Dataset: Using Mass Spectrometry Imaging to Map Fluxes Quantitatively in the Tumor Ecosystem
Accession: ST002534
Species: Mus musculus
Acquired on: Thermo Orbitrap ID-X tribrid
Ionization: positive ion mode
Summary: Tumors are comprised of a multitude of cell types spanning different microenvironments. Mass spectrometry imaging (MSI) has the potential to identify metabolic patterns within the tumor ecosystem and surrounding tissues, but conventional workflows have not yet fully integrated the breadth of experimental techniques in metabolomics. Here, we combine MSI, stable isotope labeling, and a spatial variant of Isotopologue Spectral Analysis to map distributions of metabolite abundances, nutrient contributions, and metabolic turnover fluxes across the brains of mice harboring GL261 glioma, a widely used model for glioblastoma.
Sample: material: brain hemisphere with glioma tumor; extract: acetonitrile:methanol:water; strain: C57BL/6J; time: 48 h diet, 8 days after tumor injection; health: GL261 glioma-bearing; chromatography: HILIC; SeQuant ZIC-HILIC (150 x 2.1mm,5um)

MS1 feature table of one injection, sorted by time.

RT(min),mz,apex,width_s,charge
1.31,762.527,9.6e3,21,-
1.31,103.075,6.2e3,7,-
1.31,704.559,5.7e3,21,-
1.34,119.060,2.8e4,15,-
1.34,130.086,2.1e4,9,-
1.34,133.086,2.1e4,21,-
1.34,154.050,1.6e4,6,-
1.34,153.066,1.5e4,8,-
1.34,93.045,1.3e4,17,-
1.34,537.260,1.2e4,23,-
1.34,145.134,1.2e4,17,-
1.34,86.060,9.1e3,23,-
1.37,93.040,3.6e4,9,-
1.37,104.037,3.5e4,15,-
1.37,88.112,1.5e4,19,-
1.37,90.091,1.3e4,9,-
1.37,550.628,9.8e3,30,-
1.37,834.527,8.7e3,19,-
1.37,754.572,8.7e3,9,-
1.37,748.621,5.2e3,15,-
1.41,116.143,1.4e4,13,-
1.41,116.037,5.8e3,15,-
1.44,763.603,5.3e4,26,-
1.44,121.086,6.6e3,21,-
1.44,171.149,5.6e3,13,-
1.44,106.048,4.8e3,11,-
1.47,132.056,1.8e4,30,-
1.47,202.180,1.5e4,17,-
1.47,93.045,1.2e4,8,-
1.47,735.552,7.5e3,15,-
1.47,103.075,6.0e3,11,-
1.47,188.069,4.9e3,11,-
1.50,122.095,3.8e4,9,-
1.50,93.040,2.8e4,9,-
1.50,203.085,1.5e4,15,-
1.50,196.126,1.3e4,9,-
1.50,123.080,7.9e3,21,-
1.50,88.076,5.9e3,39,-
1.50,734.616,5.5e3,13,-
1.53,138.091,2.2e4,9,-
1.53,130.086,2.0e4,8,-
1.53,570.282,6.5e3,35,-
1.53,532.384,6.1e3,22,-
1.56,116.143,1.6e4,19,-
1.56,107.060,8.1e3,13,-
1.56,728.603,6.2e3,13,-
1.56,108.068,4.9e3,15,-
1.59,203.085,1.2e4,8,-
1.59,403.232,8.4e3,45,-
1.59,74.096,7.9e3,34,-
1.59,184.073,7.5e3,8,-
1.59,424.363,5.3e3,19,-
1.63,133.063,1.4e4,17,-
1.63,90.091,1.1e4,17,-
1.63,145.133,9.4e3,27,-
1.63,818.637,6.1e3,13,-
1.63,425.345,4.4e3,17,-
1.66,173.477,4.0e4,24,-
1.66,108.081,2.4e4,17,-
1.66,757.594,7.1e3,23,-
1.66,109.076,6.6e3,27,-
1.69,811.685,1.6e4,24,1
1.69,691.598,1.5e4,17,1
1.69,150.091,1.4e4,9,-
1.69,74.096,9.4e3,15,-
1.69,758.606,8.0e3,30,-
1.69,815.699,7.9e3,19,-
1.69,530.324,7.7e3,21,-
1.69,815.679,7.6e3,9,-
1.69,601.335,7.6e3,17,-
1.69,426.349,6.2e3,13,-
1.69,399.358,6.0e3,17,-
1.69,170.117,5.9e3,32,-
1.69,165.112,5.6e3,17,-
1.69,93.034,5.3e3,28,-
1.69,164.107,4.9e3,22,-
1.72,496.326,5.2e4,15,-
1.72,138.091,5.0e4,17,-
1.72,800.661,3.6e4,26,1
1.72,130.159,3.2e4,19,-
1.72,496.321,2.6e4,11,-
1.72,91.054,2.6e4,7,-
1.72,651.567,1.8e4,11,1
1.72,222.149,8.1e3,30,-
1.72,400.244,8.0e3,24,-
1.72,90.055,6.3e3,48,-
1.72,174.128,6.2e3,13,-
1.72,110.060,5.9e3,16,-
1.75,544.340,6.5e4,17,1
1.75,466.329,3.1e4,18,1
1.75,104.071,2.1e4,7,-
1.75,93.045,1.1e4,17,-
1.75,449.345,9.8e3,15,-
1.75,536.165,6.9e3,15,-
1.75,276.144,6.3e3,33,-
1.75,125.107,5.2e3,19,-
1.75,89.619,4.4e3,15,-
1.78,298.274,6.6e4,11,1
1.78,502.293,5.9e4,11,1
1.78,665.583,5.1e4,18,1
